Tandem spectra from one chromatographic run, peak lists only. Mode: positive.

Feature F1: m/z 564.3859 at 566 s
59.957 15% / 93.066 19% / 171.103 19% /
176.058 18% / 203.178 16% / 212.142 19% /
213.142 19% / 218.116 16% / 236.128 19% /
247.234 14% / 258.130 59% / 259.138 17% /
262.150 15% / 263.103 14% / 278.122 19% /
284.812 21% / 296.306 14% / 317.320 15% /
322.195 18% / 324.264 20% / 341.681 15% /
348.754 17% / 370.258 49% / 392.240 50% /
393.246 28% / 399.202 18% / 421.314 15% /
445.228 19% / 482.383 26% / 504.365 96% /
505.367 31% / 515.431 16% / 528.662 17% /
562.312 45% / 562.885 21% / 564.384 100%

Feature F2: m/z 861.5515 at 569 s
133.077 10% / 199.127 22% / 219.179 12% /
259.165 11% / 341.259 10% / 415.178 58% /
415.262 13% / 416.174 27% / 421.237 11% /
467.326 13% / 471.239 78% / 472.241 23% /
503.323 10% / 527.303 100% / 528.302 47% /
546.142 11% / 557.898 10% / 563.228 22% /
564.227 16% / 565.235 12% / 565.516 16% /
581.240 46% / 582.237 19% / 583.369 19% /
619.294 39% / 620.295 10% / 637.303 17% /
638.312 31% / 663.422 10% / 675.358 27% /
676.351 15% / 693.346 12% / 693.402 16% /
731.409 12% / 732.420 23% / 818.308 10%

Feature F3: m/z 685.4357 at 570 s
86.095 4% / 122.108 4% / 123.042 4% /
128.952 4% / 130.167 4% / 133.064 4% /
142.124 4% / 153.060 4% / 157.140 3% /
171.067 4% / 184.883 4% / 206.954 4% /
255.144 4% / 278.132 3% / 332.401 4% /
348.224 4% / 380.792 4% / 388.194 4% /
421.238 3% / 446.829 4% / 471.447 4% /
495.274 4% / 529.399 4% / 545.450 5% /
546.372 5% / 546.461 4% / 546.551 3% /
550.368 4% / 551.337 4% / 552.328 5% /
587.958 3% / 595.473 3% / 603.382 3% /
607.373 3% / 609.408 5% / 685.438 100%

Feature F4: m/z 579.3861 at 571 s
120.091 13% / 123.077 15% / 151.118 12% /
155.083 11% / 161.135 18% / 165.167 12% /
169.940 12% / 176.069 11% / 183.064 27% /
184.904 14% / 201.861 14% / 239.236 14% /
261.041 13% / 299.060 14% / 327.141 11% /
336.319 14% / 346.165 11% / 353.119 14% /
354.115 12% / 357.131 16% / 417.853 12% /
439.305 13% / 447.253 12% / 450.264 18% /
465.246 25% / 465.754 14% / 466.246 12% /
467.261 17% / 469.269 11% / 510.843 12% /
518.365 14% / 527.302 12% / 534.401 14% /
577.372 56% / 577.478 12% / 579.387 100%

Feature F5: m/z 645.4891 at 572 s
90.975 9% / 104.994 10% / 115.039 13% /
121.093 13% / 183.060 9% / 184.886 11% /
190.113 10% / 193.084 10% / 195.106 9% /
197.088 12% / 211.203 12% / 221.076 11% /
225.107 15% / 240.134 9% / 241.105 41% /
260.094 9% / 262.243 10% / 267.085 17% /
267.107 9% / 268.080 9% / 270.147 9% /
334.979 9% / 335.238 9% / 343.209 9% /
438.277 9% / 456.317 10% / 520.798 9% /
532.263 10% / 568.446 9% / 569.437 10% /
587.495 10% / 639.786 10% / 642.423 9% /
642.922 12% / 643.528 12% / 645.493 100%

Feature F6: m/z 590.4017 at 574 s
150.140 10% / 177.009 9% / 177.091 18% /
178.090 10% / 191.144 9% / 193.084 8% /
222.126 8% / 238.108 8% / 247.162 8% /
278.172 11% / 279.191 12% / 288.123 8% /
309.199 8% / 310.202 8% / 310.307 8% /
314.212 10% / 320.854 8% / 323.941 10% /
355.281 8% / 361.223 8% / 368.174 9% /
386.210 8% / 398.444 8% / 406.303 9% /
413.310 10% / 419.195 9% / 420.225 10% /
455.327 9% / 459.379 8% / 478.277 32% /
479.272 21% / 479.357 9% / 501.353 9% /
531.372 8% / 587.553 14% / 590.402 100%

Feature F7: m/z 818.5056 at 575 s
87.049 15% / 109.076 12% / 157.082 10% /
205.116 12% / 227.103 14% / 245.920 11% /
271.911 10% / 274.102 12% / 281.080 13% /
299.115 12% / 332.183 15% / 336.184 15% /
353.242 13% / 360.177 12% / 373.199 10% /
392.258 11% / 417.247 14% / 425.179 14% /
438.239 15% / 463.821 12% / 465.325 10% /
486.273 13% / 534.221 12% / 552.347 14% /
559.311 10% / 580.399 11% / 592.429 10% /
665.327 13% / 734.561 10% / 757.518 13% /
758.474 19% / 762.495 12% / 777.986 11% /
785.472 11% / 816.479 18% / 818.505 100%

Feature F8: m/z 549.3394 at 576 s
109.047 9% / 134.019 9% / 137.064 11% /
161.129 8% / 162.906 8% / 165.055 43% /
183.063 24% / 185.080 13% / 186.083 10% /
194.130 9% / 195.139 9% / 200.097 9% /
201.076 13% / 269.142 10% / 286.311 9% /
293.171 50% / 294.176 19% / 295.203 11% /
305.165 9% / 316.160 9% / 317.176 10% /
376.184 9% / 376.221 9% / 377.192 21% /
379.196 9% / 391.279 12% / 434.252 17% /
435.248 11% / 437.209 19% / 460.048 10% /
489.322 22% / 490.325 17% / 510.142 8% /
546.375 36% / 547.384 17% / 549.342 100%

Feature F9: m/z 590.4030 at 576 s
177.089 25% / 178.092 12% / 185.092 12% /
193.119 25% / 194.116 25% / 196.868 15% /
201.144 14% / 216.915 14% / 233.180 14% /
265.186 14% / 267.153 13% / 281.173 21% /
284.825 13% / 285.816 13% / 290.209 14% /
291.243 13% / 309.211 14% / 310.303 16% /
334.201 12% / 335.212 13% / 336.936 15% /
362.766 12% / 375.052 13% / 387.152 13% /
413.277 13% / 459.325 15% / 477.257 13% /
478.284 24% / 478.883 16% / 480.278 17% /
531.367 12% / 552.730 12% / 563.640 14% /
587.461 23% / 587.543 13% / 590.400 100%

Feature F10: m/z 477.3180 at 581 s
53.045 10% / 70.003 10% / 98.980 10% /
107.086 8% / 109.059 8% / 125.060 9% /
127.071 8% / 135.054 10% / 145.097 7% /
148.074 8% / 153.054 48% / 154.062 8% /
165.197 8% / 171.082 9% / 206.117 8% /
207.097 7% / 207.169 10% / 208.128 13% /
217.102 8% / 225.182 7% / 233.195 9% /
236.128 8% / 254.136 7% / 271.122 8% /
285.205 9% / 291.127 7% / 305.176 11% /
311.294 12% / 348.164 8% / 365.188 24% /
378.378 8% / 409.165 8% / 418.300 7% /
429.279 7% / 475.370 10% / 477.316 100%

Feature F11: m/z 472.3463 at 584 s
109.068 20% / 109.101 24% / 121.015 21% /
125.030 25% / 125.059 61% / 127.072 28% /
128.073 22% / 134.090 25% / 135.044 40% /
137.059 18% / 150.089 27% / 153.055 75% /
155.069 48% / 171.064 63% / 173.069 24% /
180.985 23% / 182.113 36% / 183.093 20% /
191.032 24% / 195.062 40% / 210.144 25% /
227.223 18% / 229.181 18% / 248.084 19% /
250.110 20% / 302.822 18% / 333.039 29% /
360.208 34% / 360.245 29% / 360.286 24% /
361.219 21% / 362.226 100% / 362.274 20% /
375.322 22% / 417.300 20% / 472.340 66%

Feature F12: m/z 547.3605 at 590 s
95.052 11% / 119.085 10% / 121.098 12% /
136.080 15% / 149.031 10% / 155.063 13% /
157.082 100% / 158.103 11% / 165.090 16% /
172.064 12% / 189.012 10% / 192.174 12% /
193.117 10% / 227.181 10% / 235.139 9% /
239.143 13% / 248.129 11% / 260.129 10% /
263.177 11% / 264.162 14% / 288.126 10% /
301.141 21% / 302.140 9% / 351.268 11% /
371.189 14% / 385.109 9% / 413.265 90% /
413.330 16% / 414.276 17% / 415.267 14% /
417.328 11% / 475.417 9% / 529.348 13% /
543.431 9% / 545.361 10% / 545.397 11%

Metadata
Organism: Staphylococcus aureus
Acquired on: maXis
Preparation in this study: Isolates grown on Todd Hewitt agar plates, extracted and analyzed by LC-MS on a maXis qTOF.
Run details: medium: Todd Hewitt agar; material: clinical isolate from cystic fibrosis patient
Title: CF Strains Todd Hewitt Agar
MassIVE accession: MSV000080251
